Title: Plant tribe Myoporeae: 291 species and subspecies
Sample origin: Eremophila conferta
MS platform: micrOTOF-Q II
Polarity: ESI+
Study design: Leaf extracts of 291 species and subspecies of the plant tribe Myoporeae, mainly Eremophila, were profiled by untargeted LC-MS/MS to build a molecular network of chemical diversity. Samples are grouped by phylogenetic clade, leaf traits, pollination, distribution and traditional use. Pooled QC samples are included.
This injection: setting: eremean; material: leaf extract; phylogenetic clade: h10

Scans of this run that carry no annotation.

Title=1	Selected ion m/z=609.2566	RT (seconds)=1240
531.2396 (13)
532.2528 (5)
549.2467 (11)
550.2547 (6)
559.2311 (12)
591.2551 (100)
592.2623 (34)
593.2580 (11)
593.3453 (7)

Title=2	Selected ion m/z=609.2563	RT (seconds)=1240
531.2410 (16)
549.2469 (7)
550.2579 (6)
559.2299 (14)
591.2544 (100)
592.2567 (41)
592.3672 (7)
593.2648 (10)

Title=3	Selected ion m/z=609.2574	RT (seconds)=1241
531.2301 (15)
532.2363 (5)
549.2505 (6)
550.2575 (6)
559.2185 (10)
591.2560 (100)
592.2596 (39)
593.2623 (9)

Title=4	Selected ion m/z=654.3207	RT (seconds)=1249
581.2332 (37)
582.2539 (6)
637.3016 (100)
638.3096 (44)
638.4287 (8)
639.2992 (10)
639.3817 (5)

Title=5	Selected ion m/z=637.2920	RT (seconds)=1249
225.1086 (6)
393.0935 (7)
525.1799 (4)
581.2366 (66)
582.2443 (16)
637.2994 (100)

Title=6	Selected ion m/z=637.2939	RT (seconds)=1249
337.0178 (4)
375.0228 (4)
393.0768 (6)
525.1867 (7)
581.2433 (50)
582.2479 (23)
635.2875 (4)
637.3028 (100)

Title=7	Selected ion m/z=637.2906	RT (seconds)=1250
147.1154 (6)
281.2121 (5)
341.1986 (4)
369.1677 (5)
393.0769 (12)
476.8348 (4)
525.1736 (9)
581.2424 (100)
582.2428 (38)
582.3759 (6)

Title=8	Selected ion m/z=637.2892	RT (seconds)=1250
393.0825 (14)
525.1805 (17)
526.1642 (8)
581.2396 (100)
582.2363 (42)
583.2446 (9)
629.9445 (7)

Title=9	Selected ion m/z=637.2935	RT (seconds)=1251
281.1785 (5)
365.1963 (4)
581.2476 (90)
582.2394 (18)
583.2621 (10)
583.3229 (4)
637.3011 (100)

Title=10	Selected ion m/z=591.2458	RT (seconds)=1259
531.1949 (100)

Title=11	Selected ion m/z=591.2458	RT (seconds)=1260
137.1403 (95)
229.2029 (93)
333.2372 (97)
359.1366 (100)

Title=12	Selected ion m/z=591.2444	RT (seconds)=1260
185.0220 (100)

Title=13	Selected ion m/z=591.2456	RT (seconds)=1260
83.0631 (98)
218.1754 (100)
314.2590 (93)
565.6172 (100)

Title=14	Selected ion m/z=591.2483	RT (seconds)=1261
460.1683 (5)
591.2567 (100)

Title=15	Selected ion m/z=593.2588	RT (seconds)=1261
215.1831 (15)
533.2861 (11)
591.2584 (100)
591.3831 (26)
591.4656 (15)

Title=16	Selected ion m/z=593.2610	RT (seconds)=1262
492.2472 (2)
533.2679 (3)
535.4778 (2)
576.4084 (3)
591.2554 (21)
591.4302 (2)
593.2698 (100)

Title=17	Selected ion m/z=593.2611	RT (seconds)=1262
437.6790 (13)
458.7560 (16)
591.2632 (100)

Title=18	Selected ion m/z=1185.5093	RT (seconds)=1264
591.2679 (4)
592.2573 (10)
593.2738 (100)
594.2739 (37)
595.2805 (4)
595.3707 (3)

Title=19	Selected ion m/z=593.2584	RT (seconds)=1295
533.2466 (90)
533.3054 (100)

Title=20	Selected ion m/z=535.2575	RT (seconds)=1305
534.3230 (4)
535.0659 (4)
535.2659 (100)

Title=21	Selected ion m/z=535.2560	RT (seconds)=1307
95.0495 (100)

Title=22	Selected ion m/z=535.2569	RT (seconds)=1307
87.0438 (100)
338.2498 (91)

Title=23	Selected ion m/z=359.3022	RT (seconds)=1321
71.0848 (100)
81.0689 (42)
83.0851 (31)
85.1004 (99)
95.0848 (88)
97.1012 (34)
109.1013 (56)
123.1146 (19)
267.2673 (22)
341.2985 (24)

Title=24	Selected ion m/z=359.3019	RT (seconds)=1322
69.0692 (22)
71.0855 (100)
81.0693 (41)
83.0845 (33)
85.1002 (85)
95.0852 (72)
97.1004 (35)
109.1014 (35)
267.2661 (22)
341.3064 (22)

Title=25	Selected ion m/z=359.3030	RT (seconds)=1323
69.0691 (28)
71.0846 (100)
81.0700 (36)
83.0847 (35)
85.1002 (96)
95.0845 (79)
97.1021 (25)
99.1161 (18)
109.1006 (49)
267.2716 (23)

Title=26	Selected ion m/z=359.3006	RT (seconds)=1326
71.0849 (88)
81.0687 (26)
83.0849 (45)
85.0996 (100)
95.0860 (60)
97.1005 (47)
109.1010 (55)
111.1163 (25)
123.1157 (21)
341.3008 (24)

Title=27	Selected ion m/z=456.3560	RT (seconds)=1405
107.0476 (7)
109.0639 (20)
109.0967 (5)
123.0829 (5)
137.0943 (20)
147.0776 (6)
165.0889 (100)
166.0944 (19)
183.0989 (8)
330.2842 (5)

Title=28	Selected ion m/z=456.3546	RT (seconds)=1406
83.0478 (6)
93.0694 (8)
109.0662 (27)
119.0853 (14)
123.0744 (7)
137.0929 (23)
165.0897 (100)
166.0926 (19)
183.0960 (9)
183.1355 (7)

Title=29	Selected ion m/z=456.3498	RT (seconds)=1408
93.0747 (9)
107.0488 (9)
109.0614 (30)
119.0861 (6)
137.0940 (10)
137.1400 (8)
165.0913 (100)
166.0937 (24)
183.0986 (18)
217.1651 (6)

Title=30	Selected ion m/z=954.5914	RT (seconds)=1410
163.0536 (18)
261.2262 (9)
333.2392 (8)
335.2576 (71)
336.2502 (19)
337.2782 (12)
595.4614 (10)
613.4805 (100)
614.4780 (43)
615.4877 (16)

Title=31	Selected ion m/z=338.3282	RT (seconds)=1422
69.0693 (82)
71.0845 (43)
81.0685 (37)
83.0855 (100)
95.0862 (43)
97.1010 (68)
100.0767 (44)
109.1002 (36)
114.0908 (48)
121.1007 (33)

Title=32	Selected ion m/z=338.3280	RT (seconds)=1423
69.0693 (89)
71.0852 (55)
81.0697 (49)
83.0850 (100)
85.0998 (35)
95.0849 (57)
97.1012 (86)
100.0758 (39)
111.0799 (37)
111.1161 (44)

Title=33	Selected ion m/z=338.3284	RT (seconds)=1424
69.0688 (90)
71.0844 (48)
81.0690 (34)
83.0846 (100)
95.0849 (46)
97.1000 (85)
100.0755 (39)
111.1161 (40)
114.0910 (42)
135.1147 (33)

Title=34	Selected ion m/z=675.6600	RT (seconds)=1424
97.1017 (5)
170.1574 (5)
192.1397 (5)
251.2272 (5)
303.2978 (5)
321.3139 (14)
322.3489 (6)
338.3403 (100)
339.3419 (36)

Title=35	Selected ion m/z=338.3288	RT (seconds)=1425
69.0693 (79)
71.0851 (35)
81.0691 (40)
83.0849 (100)
95.0848 (47)
97.1007 (81)
100.0760 (43)
109.1004 (31)
111.1163 (39)
114.0905 (37)

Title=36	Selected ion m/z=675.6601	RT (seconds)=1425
321.3107 (10)
322.3120 (5)
338.3418 (100)
339.3467 (23)
340.3503 (7)

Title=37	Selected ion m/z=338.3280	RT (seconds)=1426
69.0695 (95)
71.0854 (34)
81.0698 (35)
83.0849 (100)
95.0848 (59)
97.1006 (87)
100.0751 (45)
111.1161 (44)
114.0911 (43)
121.1010 (35)

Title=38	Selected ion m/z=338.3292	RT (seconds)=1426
69.0693 (85)
71.0849 (33)
81.0692 (40)
83.0844 (100)
95.0838 (40)
97.1014 (72)
100.0754 (45)
111.1160 (36)
114.0919 (35)
135.1148 (34)

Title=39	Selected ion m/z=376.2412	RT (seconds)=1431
292.2024 (53)
293.1771 (83)
302.1861 (100)
303.2680 (39)

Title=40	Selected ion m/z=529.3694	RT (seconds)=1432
85.0662 (100)
241.1413 (50)
242.1065 (52)
273.1969 (52)
527.3504 (81)

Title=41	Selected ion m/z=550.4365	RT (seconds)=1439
83.0486 (100)
84.0519 (9)
119.0811 (6)
149.0930 (14)
187.1525 (5)
215.1408 (17)
233.1452 (15)
234.1527 (7)
235.1726 (5)

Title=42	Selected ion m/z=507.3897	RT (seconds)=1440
83.0475 (100)
93.0695 (9)
131.0831 (7)
133.0988 (20)
149.0939 (19)
158.0837 (7)
177.0861 (9)
215.1402 (21)
233.1531 (38)
234.1537 (8)

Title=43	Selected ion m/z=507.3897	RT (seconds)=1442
83.0479 (100)
84.0530 (12)
105.0695 (12)
123.1187 (9)
125.0550 (13)
149.0952 (7)
177.0895 (11)
215.1459 (12)
233.1502 (51)
234.1529 (9)

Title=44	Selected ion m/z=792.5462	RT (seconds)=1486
121.1002 (8)
259.2032 (8)
261.2234 (18)
335.2552 (100)
336.2627 (29)
336.3235 (8)
337.2725 (13)
595.4565 (19)
613.4865 (35)
614.5006 (21)

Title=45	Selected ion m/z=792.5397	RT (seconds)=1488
109.0959 (8)
261.2138 (13)
333.2395 (8)
335.2556 (100)
336.2605 (21)
337.2688 (20)
338.2964 (8)
595.4573 (16)
613.4844 (47)
614.4891 (20)

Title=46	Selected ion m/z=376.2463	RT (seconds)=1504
292.2018 (88)
293.1894 (49)
302.1828 (100)

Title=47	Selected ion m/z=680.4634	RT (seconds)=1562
551.3381 (10)
552.3798 (8)
607.3831 (27)
608.3878 (14)
609.3680 (5)
663.4496 (100)
664.4501 (52)
665.4666 (10)

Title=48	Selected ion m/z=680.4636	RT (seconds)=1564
551.3273 (10)
552.3080 (6)
607.3911 (28)
608.3795 (11)
608.4739 (9)
609.3755 (7)
633.5040 (5)
663.4523 (100)
664.4495 (57)
665.4623 (9)

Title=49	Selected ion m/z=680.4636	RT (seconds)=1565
495.2528 (5)
551.3193 (14)
552.3248 (4)
607.3893 (32)
607.5779 (4)
608.3938 (19)
608.4988 (3)
663.4470 (100)
664.4576 (51)
665.4554 (9)

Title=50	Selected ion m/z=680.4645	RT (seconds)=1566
495.2484 (5)
495.3195 (2)
551.3314 (10)
607.3911 (35)
608.3900 (13)
609.3939 (3)
663.4518 (100)
664.4549 (42)
664.5933 (4)
665.4690 (9)

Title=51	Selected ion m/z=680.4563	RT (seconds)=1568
495.2514 (5)
551.3267 (13)
607.3870 (34)
608.3708 (11)
608.5032 (4)
609.4139 (4)
663.4485 (100)
664.4481 (70)
664.6901 (4)
665.4617 (11)

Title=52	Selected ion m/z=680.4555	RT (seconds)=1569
233.1843 (3)
551.3179 (14)
552.3300 (3)
607.3885 (30)
608.3987 (8)
609.3814 (5)
663.4469 (100)
664.4543 (47)
665.4443 (10)

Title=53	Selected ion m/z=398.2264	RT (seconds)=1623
187.1774 (100)
